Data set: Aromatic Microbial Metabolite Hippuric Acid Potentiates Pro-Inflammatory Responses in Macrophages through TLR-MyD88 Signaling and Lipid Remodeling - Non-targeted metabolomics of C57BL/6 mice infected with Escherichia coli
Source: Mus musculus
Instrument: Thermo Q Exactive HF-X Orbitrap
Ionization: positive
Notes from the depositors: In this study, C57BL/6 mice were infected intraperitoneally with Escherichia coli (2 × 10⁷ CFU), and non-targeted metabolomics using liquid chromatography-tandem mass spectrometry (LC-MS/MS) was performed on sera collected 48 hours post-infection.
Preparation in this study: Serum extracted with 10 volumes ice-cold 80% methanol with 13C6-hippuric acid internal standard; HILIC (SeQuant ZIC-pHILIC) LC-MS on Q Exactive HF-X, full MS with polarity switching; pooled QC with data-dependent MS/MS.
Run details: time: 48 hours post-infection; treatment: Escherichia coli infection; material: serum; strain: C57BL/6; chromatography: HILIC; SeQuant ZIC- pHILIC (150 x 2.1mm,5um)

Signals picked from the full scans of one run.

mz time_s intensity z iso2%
171.1133 1292 4.1e6 - -
172.1337 1292 2.3e6 - -
88.0760 1294 5.6e6 - -
195.1232 1295 5.2e6 - -
194.0851 1296 2.1e6 - -
114.0917 1300 5.6e6 - -
168.1235 1300 4.6e6 - -
114.0917 1304 5.5e6 - -
73.0650 1304 1.1e6 - -
168.1235 1306 4.7e6 - -
171.1133 1306 4.3e6 - -
141.1139 1308 3.5e6 - -
130.1594 1309 2.6e6 - -
194.0851 1309 2.2e6 - -
194.0851 1314 2.3e6 - -
217.1076 1314 2.0e6 - -
114.0917 1318 5.3e6 - -
194.0851 1319 2.6e6 - -
114.0917 1324 5.4e6 - -
217.1076 1324 2.7e6 - -
194.0851 1324 2.5e6 - -
141.1139 1329 3.9e6 - -
130.1594 1329 3.2e6 - -
171.1133 1331 4.9e6 - -
172.1337 1331 2.2e6 - -
130.1595 1333 3.2e6 - -
194.0851 1334 2.8e6 - -
141.1139 1336 4.2e6 - -
168.1235 1344 4.6e6 - -
130.1595 1345 3.5e6 - -
168.1235 1349 4.9e6 - -
141.1139 1349 4.3e6 - -
114.0917 1351 5.7e6 - -
217.1076 1351 2.3e6 - -
194.0851 1353 3.0e6 - -
130.1594 1359 3.8e6 - -
168.1235 1363 4.8e6 - -
194.0851 1364 3.2e6 - -
114.0917 1366 5.5e6 - -
61.0400 1367 1.6e6 - -
195.1232 1371 5.8e6 - -
130.1594 1371 4.5e6 - -
194.0851 1371 3.9e6 - -
168.1235 1375 5.0e6 - -
168.1235 1378 4.6e6 - -
141.1139 1379 4.6e6 - -
130.1595 1384 4.4e6 - -
168.1236 1385 4.8e6 - -
141.1139 1385 4.3e6 - -
194.0851 1386 3.6e6 - -
279.1596 1386 2.5e6 - -
141.1139 1389 4.2e6 - -
171.1132 1390 5.8e6 - -
130.1594 1391 4.3e6 - -
61.0400 1391 1.7e6 - -
168.1235 1392 4.8e6 - -
114.0917 1393 5.8e6 - -
168.1236 1397 5.1e6 - -
141.1139 1397 4.4e6 - -
194.0852 1400 3.8e6 - -
61.0400 1400 1.9e6 - -
168.1235 1405 5.3e6 - -
130.1595 1405 4.8e6 - -
141.1139 1407 4.3e6 - -
152.1286 1407 2.6e6 - -
195.1233 1408 5.5e6 - -
130.1595 1408 4.9e6 - -
61.0400 1408 2.0e6 - -
194.0851 1409 4.1e6 - -
141.1139 1410 4.3e6 - -
168.1235 1412 5.0e6 - -
152.1286 1413 2.6e6 - -
168.1235 1420 5.4e6 - -
141.1139 1420 4.7e6 - -
104.1073 1420 2.8e6 - -
118.0866 1420 2.3e6 - -
83.0606 1420 1.4e6 - -
59.0607 1420 1.3e6 - -
217.1076 1421 2.9e6 - -
114.0917 1422 6.0e6 - -
190.1079 1422 2.2e6 - -
61.0400 1422 2.0e6 - -
195.1233 1427 5.8e6 - -
130.1595 1427 5.3e6 - -
141.1139 1427 4.9e6 - -
194.0852 1427 4.2e6 - -
194.0852 1430 4.5e6 - -
61.0400 1430 2.1e6 - -
114.0917 1432 6.0e6 - -
195.1232 1435 5.5e6 - -
141.1139 1435 4.7e6 - -
152.1285 1435 2.7e6 - -
279.1597 1435 2.7e6 - -
118.0866 1436 2.3e6 - -
130.1594 1437 5.2e6 - -
141.1138 1439 5.0e6 - -
195.1232 1447 5.6e6 - -
114.0917 1450 5.8e6 - -
141.1139 1450 4.8e6 - -
130.1594 1451 5.6e6 - -
